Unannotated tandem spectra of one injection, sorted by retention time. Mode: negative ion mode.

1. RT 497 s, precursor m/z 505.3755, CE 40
strong (>30%): 59.0125
medium (5-30%): 445.3558 301.8158 301.7776
weak (<5%): 331.2693 313.2556 172.1007 129.8403 91.0982

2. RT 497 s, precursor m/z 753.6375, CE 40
strong (>30%): 61.9871
weak (<5%): 301.7881 161.1178 160.0191 79.8708 57.0004

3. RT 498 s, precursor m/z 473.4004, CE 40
strong (>30%): 473.3998
medium (5-30%): 434.3814 331.6870 301.8075 296.0155 220.0447 204.0315

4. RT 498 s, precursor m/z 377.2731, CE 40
strong (>30%): 301.8033
medium (5-30%): 267.3573 252.1563 174.3798 159.5511 101.5869 83.4394 50.5521

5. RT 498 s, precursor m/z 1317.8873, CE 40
strong (>30%): 1317.8867 643.4367 253.2175 227.2014 152.9950
medium (5-30%): 617.4162 407.2219 389.2105 363.1946 301.8171 301.7764 281.2474 96.9686
weak (<5%): 729.9604 397.9380 332.7905 331.3104 225.1863

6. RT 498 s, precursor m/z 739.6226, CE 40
strong (>30%): 61.9871
medium (5-30%): 301.7954
weak (<5%): 519.3509 274.8844 197.0661

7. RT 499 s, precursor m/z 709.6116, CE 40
strong (>30%): 61.9871
weak (<5%): 301.7986

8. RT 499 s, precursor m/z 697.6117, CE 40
strong (>30%): 61.9871
weak (<5%): 301.8047

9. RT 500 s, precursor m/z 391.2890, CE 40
strong (>30%): 59.0126
weak (<5%): 331.2693 301.7954

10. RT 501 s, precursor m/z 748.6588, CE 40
strong (>30%): 83.0240
medium (5-30%): 112.9844 68.9945
weak (<5%): 407.9551 358.9645 301.7846 192.0898 82.9530 80.9162

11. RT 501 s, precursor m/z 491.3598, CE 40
strong (>30%): 301.7751 176.5981 165.3319 121.3094 84.0172

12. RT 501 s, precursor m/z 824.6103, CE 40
strong (>30%): 115.9196
medium (5-30%): 301.7878 158.9747 100.9326 61.9873 59.0127
weak (<5%): 662.6500 254.7663 116.9271 99.9250 71.0127 65.9840

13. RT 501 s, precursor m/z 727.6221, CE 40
strong (>30%): 61.9870

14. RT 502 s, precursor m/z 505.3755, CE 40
strong (>30%): 59.0126
medium (5-30%): 445.3528 301.8091
weak (<5%): 357.2914 301.7669 155.9671

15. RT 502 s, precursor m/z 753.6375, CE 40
strong (>30%): 88.0029 61.9871
medium (5-30%): 301.8057
weak (<5%): 660.1763 301.7636

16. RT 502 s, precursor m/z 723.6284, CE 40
strong (>30%): 61.9870
medium (5-30%): 301.7807 88.0028 57.9745
weak (<5%): 517.7569 390.4549 282.8275 76.9261

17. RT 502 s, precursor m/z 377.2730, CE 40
strong (>30%): 301.8004
medium (5-30%): 323.9555 257.3701 241.3778 127.4132 98.0658 58.6896 56.5596

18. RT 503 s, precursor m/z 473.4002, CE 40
strong (>30%): 473.3995
medium (5-30%): 367.7124 360.3702 357.9085 301.8027 218.9922 166.0389 62.9116

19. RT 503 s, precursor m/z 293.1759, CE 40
strong (>30%): 293.1764 236.1048 221.1539 220.1462 193.1586
medium (5-30%): 249.1858 205.1231 192.1144 177.0909 136.0877 71.0125
weak (<5%): 236.0780 176.0602 153.1772 96.9590

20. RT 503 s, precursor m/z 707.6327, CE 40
strong (>30%): 664.6262
medium (5-30%): 337.3473 333.6686 301.8109 301.7744 237.2253 118.0190 61.9872 61.8854 59.0125 51.0747

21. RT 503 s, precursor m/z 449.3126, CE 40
strong (>30%): 372.7889 301.7764 142.9781 109.9847

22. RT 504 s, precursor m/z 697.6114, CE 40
strong (>30%): 61.9870
weak (<5%): 301.8031

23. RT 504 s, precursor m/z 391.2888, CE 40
strong (>30%): 59.0125
weak (<5%): 384.8468 331.2677 301.7815 233.8888

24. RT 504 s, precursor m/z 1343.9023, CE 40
strong (>30%): 1343.8997 643.4354 253.2172 152.9948
medium (5-30%): 669.4534 617.4208 615.4065 407.2255 389.2083 281.2482 279.2337 227.2005 225.1852
weak (<5%): 912.0806 779.4397 363.1948 301.7972 96.9685

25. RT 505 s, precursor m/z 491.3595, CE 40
strong (>30%): 301.7811
medium (5-30%): 473.4038 460.1821 168.8589 75.0584 69.0715

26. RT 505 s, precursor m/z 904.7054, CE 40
strong (>30%): 830.6684 367.3584 255.2323 227.2020 78.9578
medium (5-30%): 827.6993 716.4730 510.1337 381.6999 351.8661 301.7777 255.0973 169.9517 142.1672 130.8445

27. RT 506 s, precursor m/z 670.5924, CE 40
strong (>30%): 301.8032
medium (5-30%): 325.0454 268.2082 258.1515 168.1849 130.8541

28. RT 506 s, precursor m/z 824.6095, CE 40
strong (>30%): 158.9749 115.9195 61.9870
medium (5-30%): 778.7241 751.1586 468.2347 423.4627 100.9331 67.0760

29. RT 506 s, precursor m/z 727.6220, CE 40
strong (>30%): 61.9870
weak (<5%): 301.8078

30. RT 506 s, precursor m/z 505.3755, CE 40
strong (>30%): 59.0125
medium (5-30%): 445.3511 301.7953
weak (<5%): 146.9824 143.8570 142.0688 119.0051 115.0548

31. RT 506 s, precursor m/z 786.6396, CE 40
strong (>30%): 337.3112
medium (5-30%): 786.6375 309.2774 301.8138 301.7710 281.2492 190.9797 140.0107 92.8601 78.9579

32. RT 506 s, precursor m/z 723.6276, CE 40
strong (>30%): 61.9871
medium (5-30%): 301.7956
weak (<5%): 636.7348 284.9562

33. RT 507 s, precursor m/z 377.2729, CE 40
strong (>30%): 320.2449 301.7941 267.7388 79.9620

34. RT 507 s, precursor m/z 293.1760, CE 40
strong (>30%): 293.1760 236.1050 221.1542 220.1466 193.1590
medium (5-30%): 249.1864 205.1236 192.1143 136.0879 96.9592
weak (<5%): 273.7328 221.1795 220.1705 177.0916 84.0738 71.0128

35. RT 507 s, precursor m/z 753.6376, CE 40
strong (>30%): 61.9870
weak (<5%): 532.7915 516.2570 301.7971 246.9725 243.2476 59.9285

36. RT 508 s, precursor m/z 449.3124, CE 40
strong (>30%): 344.9915 315.7282 301.7848 116.8633 77.0116

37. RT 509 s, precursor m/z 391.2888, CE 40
strong (>30%): 59.0125
weak (<5%): 361.0722 331.2686 301.7932

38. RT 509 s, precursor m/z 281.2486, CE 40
strong (>30%): 281.2484
weak (<5%): 55.0294

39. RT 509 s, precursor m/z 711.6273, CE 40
strong (>30%): 61.9870
medium (5-30%): 301.7721
weak (<5%): 534.9571 301.8140 301.2220 160.1851 140.9438 59.0129

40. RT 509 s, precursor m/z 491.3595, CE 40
strong (>30%): 301.8039
medium (5-30%): 365.7253 310.2134 57.9907

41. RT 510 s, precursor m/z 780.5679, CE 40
strong (>30%): 61.9871
medium (5-30%): 301.7788
weak (<5%): 576.9227 496.5726 194.1193

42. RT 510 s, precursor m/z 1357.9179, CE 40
strong (>30%): 1357.9182 267.2330 253.2171 152.9947
medium (5-30%): 657.4564 643.4401 389.2098 350.0738 301.7918 150.0883
weak (<5%): 647.3138 242.1366 173.1107 96.9691

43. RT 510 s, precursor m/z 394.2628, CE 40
strong (>30%): 61.9871
medium (5-30%): 352.8339 311.7905 309.1687 59.0126

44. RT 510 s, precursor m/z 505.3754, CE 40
strong (>30%): 59.0125
medium (5-30%): 445.3533 301.8065
weak (<5%): 331.2678 115.1201 104.1162

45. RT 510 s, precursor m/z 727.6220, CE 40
strong (>30%): 61.9870
medium (5-30%): 68.9942
weak (<5%): 334.1603 106.9707

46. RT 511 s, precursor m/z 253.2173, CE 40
strong (>30%): 253.2170
weak (<5%): 80.0952

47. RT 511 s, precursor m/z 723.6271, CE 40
strong (>30%): 61.9870
medium (5-30%): 301.7864
weak (<5%): 682.9079 405.7979 263.1876 235.9102 108.1430

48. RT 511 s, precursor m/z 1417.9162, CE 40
strong (>30%): 1417.9122 253.2171
medium (5-30%): 305.2498 279.2340 152.9953
weak (<5%): 1228.3813 341.8890 301.7874 281.2483 254.9431 149.8664

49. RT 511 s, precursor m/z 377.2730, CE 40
strong (>30%): 301.8118 301.7692 246.7332 174.1122 140.8959 88.0185

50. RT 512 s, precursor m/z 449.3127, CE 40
strong (>30%): 301.7986
medium (5-30%): 363.6944 349.8900 289.3617 169.8930 163.1057 62.9164

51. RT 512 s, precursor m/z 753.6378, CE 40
strong (>30%): 61.9871
medium (5-30%): 350.9252 331.2201 329.2865 301.7928 203.9112 160.9456

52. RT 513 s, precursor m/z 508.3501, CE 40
strong (>30%): 273.3242 61.9871 59.0126
medium (5-30%): 325.8197

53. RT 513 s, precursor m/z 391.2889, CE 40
strong (>30%): 59.0125
weak (<5%): 331.2678 301.7986

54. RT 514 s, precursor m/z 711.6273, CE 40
strong (>30%): 61.9870
weak (<5%): 301.8067 110.9951 59.0127

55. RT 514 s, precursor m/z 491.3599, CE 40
strong (>30%): 301.8146 301.7711
medium (5-30%): 301.8461 183.0596 116.9117

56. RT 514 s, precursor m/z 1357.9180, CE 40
strong (>30%): 1357.9122 643.4390 253.2172 152.9949
medium (5-30%): 657.4536 389.2092 361.0356 301.7987 279.2336 267.2325 253.2444 227.2001
weak (<5%): 241.2160

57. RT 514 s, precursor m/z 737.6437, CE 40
strong (>30%): 61.9870
weak (<5%): 301.7843

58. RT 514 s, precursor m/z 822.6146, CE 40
strong (>30%): 61.9871
medium (5-30%): 301.8008
weak (<5%): 746.0233 215.7523 149.0348 134.8781 99.9112 69.9312

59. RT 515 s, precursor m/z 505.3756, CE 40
strong (>30%): 59.0125
medium (5-30%): 445.3528 301.8168 301.7730
weak (<5%): 348.0634 331.2665 304.9501 272.7156 118.0388 109.9047

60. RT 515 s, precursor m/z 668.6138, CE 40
strong (>30%): 507.0110 492.5010 301.7898 296.7727 141.8475 59.0126 57.0770

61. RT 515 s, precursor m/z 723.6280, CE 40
strong (>30%): 61.9871
medium (5-30%): 301.7914
weak (<5%): 463.9698 385.3279 117.0874 100.9659

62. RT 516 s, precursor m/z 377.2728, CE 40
strong (>30%): 336.2113 324.3102 301.7823 285.1886 100.9255

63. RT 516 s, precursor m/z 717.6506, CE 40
strong (>30%): 674.6472 627.5224 301.7776 300.7022 83.0240

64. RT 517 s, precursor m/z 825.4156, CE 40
strong (>30%): 61.9870
medium (5-30%): 301.8096
weak (<5%): 450.4360 226.0289 145.0766 81.0757

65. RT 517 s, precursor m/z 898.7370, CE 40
strong (>30%): 838.7144 676.6641 89.0234 71.0127
medium (5-30%): 420.4220 301.8006 282.2514 198.8604 119.0337 118.1434 113.0232 101.0234 85.0285 74.9457

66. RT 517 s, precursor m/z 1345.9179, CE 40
strong (>30%): 1345.9146 617.4191 281.2481 253.2170 227.2013 152.9949
medium (5-30%): 671.4677 645.4514 643.4342 389.2104 363.1942 301.8051 96.9685
weak (<5%): 753.4153 417.2456 407.2193 301.7629 253.1866

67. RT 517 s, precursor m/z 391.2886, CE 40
strong (>30%): 59.0125
weak (<5%): 331.2664

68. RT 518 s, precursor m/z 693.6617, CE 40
strong (>30%): 59.0126
medium (5-30%): 633.6376
weak (<5%): 358.0153 310.7578 301.7865 258.0274 212.9374 205.0714 68.9074 60.0161

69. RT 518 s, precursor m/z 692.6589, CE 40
strong (>30%): 59.0126
medium (5-30%): 632.6346
weak (<5%): 649.6372

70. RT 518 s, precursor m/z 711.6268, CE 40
strong (>30%): 61.9870
weak (<5%): 301.8066

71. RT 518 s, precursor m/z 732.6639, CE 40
strong (>30%): 83.0239
medium (5-30%): 301.7873
weak (<5%): 618.0098 577.9935 361.3044 68.9687

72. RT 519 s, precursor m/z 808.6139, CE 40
strong (>30%): 115.9196
medium (5-30%): 158.9746 100.9325
weak (<5%): 301.8002 116.9275

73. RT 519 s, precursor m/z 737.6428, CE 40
strong (>30%): 61.9870
weak (<5%): 301.7727 88.0028

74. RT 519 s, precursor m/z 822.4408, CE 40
strong (>30%): 61.9871 59.0126
medium (5-30%): 301.7782
weak (<5%): 316.8739

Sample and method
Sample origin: Homo sapiens; Rickettsia parkeri
MS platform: Thermo Q Exactive HF hybrid Orbitrap
Study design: Human A549 lung cells were infected with the obligate intracellular bacterium Rickettsia parkeri or mock-infected, and analysed by metabolomics and lipidomics after 4 days. The aim was to find host metabolic pathways depleted in infected cells that match pathways predicted to be lost in Rickettsiaceae.
This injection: time: 4 days; treatment: Rickettsia parkeri infection; material: A549 cells; strain: A549
Study: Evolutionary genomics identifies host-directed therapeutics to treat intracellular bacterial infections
